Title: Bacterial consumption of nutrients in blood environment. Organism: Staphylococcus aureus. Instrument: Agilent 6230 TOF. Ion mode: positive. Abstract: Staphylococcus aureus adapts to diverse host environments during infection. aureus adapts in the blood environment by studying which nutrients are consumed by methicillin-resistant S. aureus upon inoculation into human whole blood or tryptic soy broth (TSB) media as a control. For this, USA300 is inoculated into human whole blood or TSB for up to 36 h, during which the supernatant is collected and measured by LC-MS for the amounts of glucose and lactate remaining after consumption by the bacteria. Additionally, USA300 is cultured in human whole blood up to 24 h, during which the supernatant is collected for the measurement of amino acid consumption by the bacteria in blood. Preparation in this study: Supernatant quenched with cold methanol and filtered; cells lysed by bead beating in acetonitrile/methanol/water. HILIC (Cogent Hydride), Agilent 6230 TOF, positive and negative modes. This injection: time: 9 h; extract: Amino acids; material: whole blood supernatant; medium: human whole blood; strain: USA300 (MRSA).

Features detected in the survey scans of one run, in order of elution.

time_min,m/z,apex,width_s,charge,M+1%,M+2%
2.77,296.142,7.2e3,8,-,-,-
2.79,216.197,2.0e4,97,-,-,-
2.79,400.131,7.9e3,20,-,-,-
2.81,464.320,2.2e4,10,-,-,-
2.81,365.170,1.3e4,37,-,-,-
2.81,392.981,1.1e4,13,-,-,-
2.81,441.227,7.6e3,13,-,-,-
2.81,750.302,7.5e3,133,-,-,-
2.82,283.286,2.2e4,103,-,-,-
2.82,284.297,1.6e4,100,-,-,-
2.82,395.359,1.2e4,200,-,-,-
2.82,200.071,1.0e4,28,-,-,-
2.82,459.320,7.0e3,7,-,-,-
2.82,472.199,6.6e3,30,-,-,-
2.84,103.089,2.3e4,93,-,-,-
2.84,365.943,1.1e4,10,-,-,-
2.86,349.175,2.2e4,4,-,-,-
2.86,565.574,1.4e4,108,1,52,-
2.86,340.346,1.0e4,104,-,-,-
2.86,144.119,9.6e3,10,-,-,-
2.86,452.392,8.5e3,17,-,-,-
2.86,325.324,7.8e3,97,-,-,-
2.87,344.232,1.7e4,109,-,-,-
2.87,388.260,1.4e4,40,-,-,-
2.87,476.304,1.2e4,6,-,-,-
2.87,528.414,9.8e3,179,-,-,-
2.89,438.381,2.8e4,198,1,29,-
2.89,485.265,1.6e4,177,-,-,-
2.89,213.131,9.9e3,8,-,-,-
2.89,452.369,7.5e3,14,-,-,-
2.89,470.374,7.3e3,93,-,-,-
2.89,280.167,7.2e3,13,-,-,-
2.91,515.417,9.5e3,55,-,-,-
2.91,460.304,8.8e3,29,-,-,-
2.91,166.100,8.1e3,9,-,-,-
2.92,538.343,2.1e4,46,-,-,-
2.92,462.216,1.1e4,127,-,-,-
2.92,381.238,1.0e4,8,-,-,-
2.92,528.310,9.1e3,13,-,-,-
2.92,882.369,7.4e3,42,-,-,-
2.92,151.107,6.6e3,21,-,-,-
2.94,588.474,2.7e4,113,-,-,-
2.94,128.107,9.0e3,105,-,-,-
2.94,660.313,7.8e3,93,-,-,-
2.96,526.286,3.0e4,16,1,32,-
2.96,279.163,2.0e4,86,-,-,-
2.96,230.118,1.5e4,11,-,-,-
2.96,142.101,1.3e4,143,-,-,-
2.96,753.381,8.5e3,11,-,-,-
2.97,297.290,1.1e4,117,-,-,-
2.97,523.192,9.4e3,5,-,-,-
2.97,295.209,9.1e3,10,-,-,-
2.97,231.125,7.0e3,16,-,-,-
2.97,293.174,7.0e3,10,-,-,-
2.97,541.315,6.8e3,69,-,-,-
2.99,74.060,3.2e4,95,-,-,-
2.99,504.312,2.8e4,11,-,-,-
2.99,476.318,1.2e4,9,-,-,-
2.99,505.323,8.1e3,14,-,-,-
2.99,563.237,7.2e3,9,-,-,-
3.00,259.221,2.2e4,5,-,-,-
3.00,501.199,1.9e4,16,-,-,-
3.00,349.162,1.5e4,37,-,-,-
3.00,524.277,1.3e4,10,-,-,-
3.00,145.021,1.2e4,20,-,-,-
3.00,548.263,1.2e4,12,-,-,-
3.00,152.075,9.6e3,25,-,-,-
3.00,666.688,9.5e3,107,-,-,-
3.00,518.347,9.4e3,77,-,-,-
3.00,226.122,7.9e3,9,-,-,-
3.00,345.158,7.0e3,10,-,-,-
3.02,540.324,1.3e4,153,-,-,-
3.02,230.183,7.7e3,6,-,-,-
3.02,542.230,7.6e3,17,-,-,-
3.04,305.160,2.1e4,10,-,-,-
3.04,336.321,1.4e4,188,-,-,-
3.04,339.207,9.4e3,112,-,-,-
3.05,133.123,2.9e4,7,-,-,-
3.05,539.340,9.9e3,56,-,-,-
3.05,238.092,6.7e3,7,-,-,-
3.07,243.115,2.1e4,8,-,-,-
3.07,391.212,1.9e4,18,-,-,-
3.07,265.100,1.2e4,8,-,-,-
3.07,483.407,8.3e3,71,-,-,-
3.07,450.329,7.9e3,11,-,-,-
3.07,268.112,6.6e3,7,-,-,-
3.07,669.370,6.6e3,58,-,-,-
3.09,382.275,1.5e4,17,-,-,-
3.09,319.241,9.9e3,82,-,-,-
3.09,244.193,9.5e3,24,-,-,-
3.09,355.223,7.2e3,17,-,-,-
3.10,500.280,2.5e4,12,-,-,-
3.10,365.110,1.1e4,25,-,-,-
3.10,501.275,9.2e3,10,-,-,-
3.10,144.119,8.6e3,18,-,-,-
3.10,459.329,7.3e3,18,-,-,-
3.12,206.052,2.0e4,38,-,-,-
3.12,624.344,1.4e4,174,-,-,-
3.12,377.189,1.1e4,27,-,-,-
3.12,296.142,8.9e3,22,-,-,-
3.12,644.552,8.9e3,21,-,-,-
3.14,369.246,9.5e3,8,-,-,-
3.14,295.210,9.2e3,9,-,-,-
3.14,452.391,8.2e3,14,-,-,-
3.14,369.297,7.1e3,8,-,-,-
3.15,190.096,1.7e4,22,-,-,-
3.15,195.120,9.4e3,5,-,-,-
3.15,174.145,9.2e3,57,-,-,-
3.15,455.123,8.9e3,10,-,-,-
3.15,379.128,6.8e3,9,-,-,-
3.17,476.293,2.4e4,6,1,30,-
3.17,499.086,1.3e4,13,-,-,-
3.17,556.280,1.1e4,186,-,-,-
3.17,596.277,8.7e3,102,-,-,-
3.17,136.120,7.6e3,56,-,-,-
3.17,400.135,7.5e3,38,-,-,-
3.17,717.348,6.9e3,180,-,-,-
3.19,430.247,1.2e4,68,-,-,-
3.19,206.095,8.8e3,25,-,-,-
3.20,440.242,2.3e4,148,-,-,-
3.20,538.366,1.9e4,18,-,-,-
3.20,237.091,1.8e4,27,-,-,-
3.20,178.058,1.6e4,31,-,-,-
3.20,289.148,1.3e4,12,-,-,-
3.20,432.285,1.1e4,19,-,-,-
3.20,341.247,6.9e3,11,-,-,-
3.22,393.215,1.4e4,15,-,-,-
3.22,259.112,1.3e4,18,-,-,-
3.22,197.154,8.4e3,29,-,-,-
3.22,427.218,7.0e3,47,-,-,-
3.24,360.887,1.0e4,51,-,-,-
3.24,157.135,9.7e3,44,-,-,-
3.24,280.167,7.9e3,13,-,-,-
3.25,164.093,1.3e4,8,-,-,-
3.25,458.864,6.9e3,31,-,-,-
3.27,480.846,7.4e3,37,-,-,-
3.29,737.546,1.7e4,132,-,-,-
3.29,273.168,1.3e4,9,-,-,-
3.29,441.246,7.5e3,16,-,-,-
3.32,381.255,1.6e4,6,-,-,-
3.32,401.344,1.2e4,13,-,-,-
3.32,240.928,6.6e3,44,-,-,-
3.34,380.339,1.9e4,181,-,-,-
3.34,541.242,1.2e4,103,-,-,-
3.34,402.240,1.0e4,9,-,-,-
3.34,430.322,7.3e3,69,-,-,-
3.34,248.142,7.2e3,7,-,-,-
3.35,244.193,1.1e4,47,-,-,-
3.35,408.345,9.1e3,14,-,-,-
3.35,263.172,6.9e3,24,-,-,-
3.35,223.096,6.8e3,4,-,-,-
3.37,548.259,1.3e4,17,-,-,-
3.37,342.332,1.2e4,41,-,-,-
3.37,223.148,9.6e3,5,-,-,-
3.37,667.214,9.5e3,16,-,-,-
3.37,563.235,6.9e3,9,-,-,-
3.39,165.112,1.0e4,54,-,-,-
3.39,186.135,1.0e4,8,-,-,-
3.39,882.347,7.6e3,11,-,-,-
3.39,441.255,7.4e3,13,-,-,-
3.39,230.180,7.2e3,25,-,-,-
3.40,305.167,1.6e4,32,-,-,-
3.40,406.386,8.2e3,36,-,-,-
3.42,736.543,3.2e4,129,-,-,-
3.42,422.231,2.3e4,148,-,-,-
3.42,356.292,8.5e3,15,-,-,-
3.42,539.359,8.3e3,40,-,-,-
3.45,245.100,3.5e4,11,-,-,-
3.45,318.192,3.3e4,12,-,-,-
3.45,374.254,1.3e4,13,-,-,-
3.45,176.077,9.6e3,49,-,-,-
3.45,475.324,8.3e3,32,-,-,-
3.45,449.196,8.0e3,6,-,-,-
3.45,427.244,6.9e3,8,-,-,-
3.47,267.082,2.8e4,11,-,-,-
3.47,243.115,1.9e4,11,-,-,-
3.47,265.100,1.5e4,10,-,-,-
3.47,575.416,1.2e4,190,-,-,-
3.47,308.110,9.7e3,7,-,-,-
3.47,283.060,8.9e3,8,-,-,-
3.49,382.276,2.1e4,13,-,-,-
3.49,444.341,1.5e4,168,-,-,-
3.49,501.376,9.4e3,98,-,-,-
3.49,1089.422,6.6e3,87,-,-,-
3.50,148.127,3.0e4,8,-,-,-
3.50,246.125,1.4e4,9,-,-,-
3.50,450.333,9.2e3,9,-,-,-
3.50,404.254,7.5e3,8,-,-,-
3.50,125.086,7.5e3,26,-,-,-
3.50,151.108,7.2e3,17,-,-,-
3.50,381.210,6.8e3,10,-,-,-
3.54,379.203,1.5e4,16,-,-,-
3.54,369.245,9.7e3,18,-,-,-
3.54,450.341,8.8e3,8,-,-,-
3.54,441.248,8.2e3,11,-,-,-
3.54,280.163,8.0e3,9,-,-,-
3.55,426.215,2.3e4,123,-,-,-
3.55,457.351,1.5e4,182,-,-,-
3.55,629.297,1.3e4,224,-,-,-
3.55,365.110,1.1e4,7,-,-,-
